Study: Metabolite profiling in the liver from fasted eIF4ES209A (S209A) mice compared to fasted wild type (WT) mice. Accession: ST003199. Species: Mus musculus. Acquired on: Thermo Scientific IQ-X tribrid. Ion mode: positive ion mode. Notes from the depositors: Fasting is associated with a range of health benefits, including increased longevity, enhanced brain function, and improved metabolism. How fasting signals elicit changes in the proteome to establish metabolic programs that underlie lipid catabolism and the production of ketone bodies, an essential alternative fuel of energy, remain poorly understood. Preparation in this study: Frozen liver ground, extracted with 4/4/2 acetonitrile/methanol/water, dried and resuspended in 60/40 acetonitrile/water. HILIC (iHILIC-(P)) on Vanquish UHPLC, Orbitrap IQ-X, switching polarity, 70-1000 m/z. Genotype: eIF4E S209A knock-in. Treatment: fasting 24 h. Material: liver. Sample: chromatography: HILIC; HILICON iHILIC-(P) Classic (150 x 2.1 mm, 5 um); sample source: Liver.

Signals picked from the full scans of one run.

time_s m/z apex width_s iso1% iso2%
346 239.139 2.1e5 16 11 -
346 248.124 1.3e5 11 - -
346 713.067 1.3e5 9 - -
346 711.070 1.1e5 9 - -
346 715.064 1.0e5 8 - -
346 300.075 1.0e5 11 - -
346 126.055 8.7e4 12 - -
346 717.061 6.1e4 8 - -
346 244.118 6.0e4 15 - -
346 709.073 5.8e4 8 - -
346 177.044 4.9e4 6 - -
346 228.054 4.3e4 6 - -
346 193.134 3.6e4 48 - -
346 192.087 3.2e4 6 - -
346 228.123 2.9e4 47 - -
346 719.059 2.9e4 8 - -
346 76.043 2.5e4 6 - -
346 178.108 2.5e4 12 - -
347 224.113 3.7e5 8 - -
347 186.076 2.8e5 9 - -
347 189.087 2.7e5 9 - -
347 212.083 2.1e5 17 - -
347 104.107 2.1e5 9 - -
347 232.112 2.0e5 9 15 -
347 212.105 1.7e5 14 - -
347 184.073 1.6e5 6 - -
347 130.050 1.5e5 14 - -
347 118.081 1.0e5 14 - -
347 365.208 9.2e4 53 28 -
347 212.111 7.5e4 22 - -
347 250.094 6.8e4 9 - -
347 144.066 6.1e4 12 - -
347 172.061 5.8e4 6 - -
347 382.227 5.6e4 12 - -
347 179.041 4.6e4 6 - -
347 126.022 4.4e4 11 - -
347 212.114 4.2e4 12 - -
347 198.087 4.1e4 26 - -
347 84.044 4.0e4 40 - -
347 74.024 3.7e4 6 - -
347 340.048 3.4e4 6 - -
347 338.050 3.3e4 8 - -
347 123.085 3.1e4 51 - -
347 171.077 2.9e4 44 - -
347 180.087 2.5e4 23 - -
347 172.097 2.4e4 20 - -
349 222.097 3.4e5 8 9 -
349 155.043 2.0e5 8 - -
349 260.149 1.6e5 8 - -
349 183.044 1.5e5 11 - -
349 292.176 1.2e5 11 - -
349 272.080 8.7e4 9 - -
349 556.218 7.2e4 9 - -
349 313.176 5.6e4 73 - -
349 455.217 5.3e4 11 - -
349 315.158 4.9e4 9 - -
349 219.098 4.6e4 8 - -
349 182.067 4.3e4 6 - -
349 265.111 3.2e4 6 - -
349 260.113 3.2e4 6 - -
349 200.128 3.0e4 39 - -
349 278.613 2.8e4 8 - -
349 137.065 2.6e4 31 - -
349 172.170 2.6e4 26 - -
350 194.102 9.5e4 8 - -
350 167.069 8.7e4 9 - -
350 145.097 8.7e4 6 - -
350 164.057 5.4e4 12 - -
350 377.160 4.4e4 9 - -
350 134.058 4.2e4 6 - -
350 231.134 3.1e4 12 - -
350 270.148 2.8e4 16 - -
350 117.066 2.6e4 44 - -
350 165.065 2.4e4 8 - -
352 188.054 2.3e5 11 - -
352 294.155 1.1e5 9 - -
352 288.144 1.0e5 8 - -
352 217.155 9.3e4 9 - -
352 320.153 4.7e4 8 - -
352 204.028 4.4e4 11 - -
352 629.300 4.3e4 11 80 -
352 243.134 3.9e4 11 - -
353 118.091 1.6e5 11 - -
353 118.081 1.6e5 12 - -
353 120.090 1.1e5 9 - -
353 500.297 9.4e4 9 27 -
353 118.093 7.7e4 12 - -
353 218.102 6.7e4 9 - -
353 356.218 5.7e4 8 - -
353 383.131 4.0e4 9 - -
353 236.113 3.9e4 11 - -
353 80.049 3.7e4 14 - -
353 118.094 3.6e4 8 - -
353 289.140 3.3e4 16 - -
353 118.097 2.7e4 16 - -
353 274.140 2.4e4 6 - -
353 357.166 2.4e4 8 - -
355 368.095 3.1e5 8 14 -
355 288.085 2.5e5 8 - -
355 483.199 1.9e5 9 17 -
